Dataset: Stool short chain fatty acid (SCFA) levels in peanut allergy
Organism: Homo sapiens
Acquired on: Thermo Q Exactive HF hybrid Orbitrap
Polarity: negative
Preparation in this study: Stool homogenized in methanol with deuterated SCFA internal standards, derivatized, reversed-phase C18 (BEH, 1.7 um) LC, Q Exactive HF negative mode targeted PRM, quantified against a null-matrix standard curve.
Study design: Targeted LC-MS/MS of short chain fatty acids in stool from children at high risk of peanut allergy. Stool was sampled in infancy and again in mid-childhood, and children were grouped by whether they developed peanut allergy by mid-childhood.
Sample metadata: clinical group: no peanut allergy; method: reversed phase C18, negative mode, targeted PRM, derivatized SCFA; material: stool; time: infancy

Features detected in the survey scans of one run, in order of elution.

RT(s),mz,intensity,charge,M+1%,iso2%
620,287.222,1.0e4,-,-,-
620,482.140,8.9e3,-,-,-
620,159.938,6.6e3,-,-,-
620,443.155,6.0e3,-,-,-
620,215.066,5.7e3,-,-,-
620,313.111,5.7e3,-,-,-
621,315.160,2.2e4,-,-,-
621,215.050,1.4e4,-,-,-
621,261.919,7.1e3,-,-,-
621,411.186,6.2e3,-,-,-
621,297.080,5.8e3,-,-,-
622,255.160,7.9e3,-,-,-
622,345.155,6.1e3,-,-,-
622,215.164,1.9e4,-,-,-
622,361.165,1.3e4,-,-,-
622,203.055,7.3e3,-,-,-
622,325.900,6.6e3,-,-,-
622,174.914,1.5e4,-,-,-
622,180.929,8.6e3,-,-,-
622,174.997,8.6e3,-,-,-
622,394.891,6.5e3,-,-,-
622,214.144,5.7e3,-,-,-
622,399.919,5.7e3,-,-,-
623,325.079,1.2e4,-,-,-
623,215.009,1.2e4,-,-,-
623,339.180,1.1e4,-,-,-
623,343.175,7.4e3,-,-,-
623,253.144,6.9e3,-,-,-
623,185.042,6.4e3,-,-,-
623,379.079,9.4e3,-,-,-
623,229.900,7.7e3,-,-,-
623,250.046,7.7e3,-,-,-
623,217.144,7.4e3,-,-,-
623,285.207,7.1e3,-,-,-
623,309.856,6.1e3,-,-,-
623,341.195,5.7e3,-,-,-
623,400.909,7.3e3,-,-,-
623,178.814,5.9e3,-,-,-
623,367.906,5.7e3,-,-,-
623,392.869,6.5e3,-,-,-
623,247.889,5.8e3,-,-,-
624,377.140,7.7e3,-,-,-
624,199.133,6.6e3,-,-,-
624,286.969,6.2e3,-,-,-
624,339.908,5.8e3,-,-,-
624,463.138,6.8e3,-,-,-
624,181.931,5.8e3,-,-,-
625,215.092,8.0e3,-,-,-
625,456.145,8.0e3,-,-,-
625,389.891,5.7e3,-,-,-
625,325.288,1.2e4,-,-,-
625,329.233,7.2e3,-,-,-
625,342.947,7.1e3,-,-,-
625,432.864,7.0e3,-,-,-
625,430.927,6.7e3,-,-,-
625,280.938,6.5e3,-,-,-
625,255.105,6.0e3,-,-,-
625,209.920,6.3e3,-,-,-
626,185.081,6.7e3,-,-,-
626,185.042,7.2e3,-,-,-
626,385.938,6.4e3,-,-,-
626,327.217,1.1e4,-,-,-
626,265.142,7.4e3,-,-,-
626,320.870,6.3e3,-,-,-
626,311.149,6.0e3,-,-,-
626,243.955,7.2e3,-,-,-
627,235.990,7.3e3,-,-,-
627,180.930,6.4e3,-,-,-
627,367.906,5.8e3,-,-,-
627,299.186,2.1e4,-,-,-
627,174.996,1.5e4,-,-,-
627,314.923,7.5e3,-,-,-
627,174.915,7.1e3,-,-,-
627,334.120,2.2e4,-,-,-
627,221.081,1.8e4,-,-,-
627,283.155,1.2e4,-,-,-
627,397.222,1.0e4,-,-,-
627,351.217,9.4e3,-,-,-
627,223.901,9.0e3,-,-,-
627,377.272,7.2e3,-,-,-
627,459.883,5.8e3,-,-,-
628,426.847,7.8e3,-,-,-
628,197.922,5.9e3,-,-,-
628,196.946,1.2e4,-,-,-
628,369.905,7.8e3,-,-,-
628,389.891,6.7e3,-,-,-
628,397.115,6.5e3,-,-,-
628,154.995,6.2e3,-,-,-
628,447.126,1.0e4,-,-,-
628,360.857,9.0e3,-,-,-
628,182.987,6.8e3,-,-,-
628,292.986,6.2e3,-,-,-
629,382.861,8.0e3,-,-,-
629,305.917,7.7e3,-,-,-
629,365.888,7.1e3,-,-,-
629,256.846,5.8e3,-,-,-
629,342.947,5.9e3,-,-,-
629,214.144,6.9e3,-,-,-
629,345.170,6.6e3,-,-,-
629,283.118,6.3e3,-,-,-
629,329.088,6.3e3,-,-,-
629,299.128,1.4e4,-,-,-
629,394.138,1.1e4,-,-,-
629,461.122,1.1e4,-,-,-
629,313.175,1.0e4,-,-,-
629,263.889,6.7e3,-,-,-
630,287.222,1.1e4,-,-,-
630,323.149,6.8e3,-,-,-
630,254.905,7.0e3,-,-,-
630,359.170,2.1e4,-,-,-
630,458.861,6.3e3,-,-,-
630,286.908,6.1e3,-,-,-
631,383.106,9.2e3,-,-,-
631,257.175,7.7e3,-,-,-
631,342.872,6.4e3,-,-,-
631,312.935,6.1e3,-,-,-
631,349.165,9.3e3,-,-,-
631,294.984,8.5e3,-,-,-
631,159.101,8.4e3,-,-,-
631,314.167,7.2e3,-,-,-
631,315.833,6.6e3,-,-,-
631,199.097,7.8e3,-,-,-
631,189.920,7.3e3,-,-,-
631,329.233,7.3e3,-,-,-
631,393.893,6.1e3,-,-,-
632,285.170,5.9e3,-,-,-
632,181.931,5.7e3,-,-,-
632,309.170,6.3e3,-,-,-
632,399.137,9.2e3,-,-,-
632,413.072,8.9e3,-,-,-
632,171.026,8.6e3,-,-,-
632,243.955,6.1e3,-,-,-
632,398.125,2.0e4,-,-,-
632,439.093,1.7e4,-,-,-
632,320.870,7.7e3,-,-,-
632,297.116,6.8e3,-,-,-
633,343.185,8.7e3,-,-,-
633,235.861,7.2e3,-,-,-
633,398.886,7.1e3,-,-,-
633,238.071,6.8e3,-,-,-
633,453.065,6.1e3,-,-,-
633,253.903,6.3e3,-,-,-
633,309.856,5.9e3,-,-,-
633,476.080,5.8e3,-,-,-
633,215.009,1.4e4,-,-,-
633,215.164,1.1e4,-,-,-
633,367.906,7.5e3,-,-,-
633,214.144,6.6e3,-,-,-
634,265.030,5.7e3,-,-,-
634,179.902,7.6e3,-,-,-
634,432.864,7.3e3,-,-,-
634,169.049,6.7e3,-,-,-
634,326.168,6.6e3,-,-,-
634,209.934,6.4e3,-,-,-
635,453.867,6.4e3,-,-,-
635,259.191,6.4e3,-,-,-
635,337.201,6.3e3,-,-,-
635,178.814,5.7e3,-,-,-
635,315.152,1.1e4,-,-,-
635,377.272,8.0e3,-,-,-
635,369.156,9.5e3,-,-,-
636,419.075,2.0e4,-,-,-
636,395.129,8.0e3,-,-,-
636,279.105,6.0e3,-,-,-
636,290.197,1.4e4,-,-,-
636,341.059,1.4e4,-,-,-
636,372.175,1.1e4,-,-,-
636,368.078,1.0e4,-,-,-
636,413.058,8.9e3,-,-,-
636,284.100,5.7e3,-,-,-
636,270.088,1.8e4,-,-,-
636,353.179,6.2e3,-,-,-
636,239.128,6.7e3,-,-,-
636,286.969,6.7e3,-,-,-
637,305.118,1.1e4,-,-,-
637,285.107,8.4e3,-,-,-
637,327.217,7.3e3,-,-,-
637,236.103,6.0e3,-,-,-
637,174.996,1.4e4,-,-,-
637,296.186,8.2e3,-,-,-
637,292.986,6.4e3,-,-,-
637,385.938,7.6e3,-,-,-
637,257.139,6.5e3,-,-,-
637,203.055,6.4e3,-,-,-
637,450.117,6.3e3,-,-,-
637,325.288,1.4e4,-,-,-
637,297.064,1.4e4,-,-,-
637,351.217,1.2e4,-,-,-
637,342.947,5.8e3,-,-,-
638,315.057,1.6e4,-,-,-
638,297.047,1.5e4,-,-,-
638,379.119,1.3e4,-,-,-
638,329.233,8.8e3,-,-,-
638,228.993,7.6e3,-,-,-
638,180.899,7.3e3,-,-,-
638,430.860,6.6e3,-,-,-
638,426.847,6.3e3,-,-,-
638,439.090,5.8e3,-,-,-
639,283.154,1.3e4,-,-,-
639,259.816,7.2e3,-,-,-
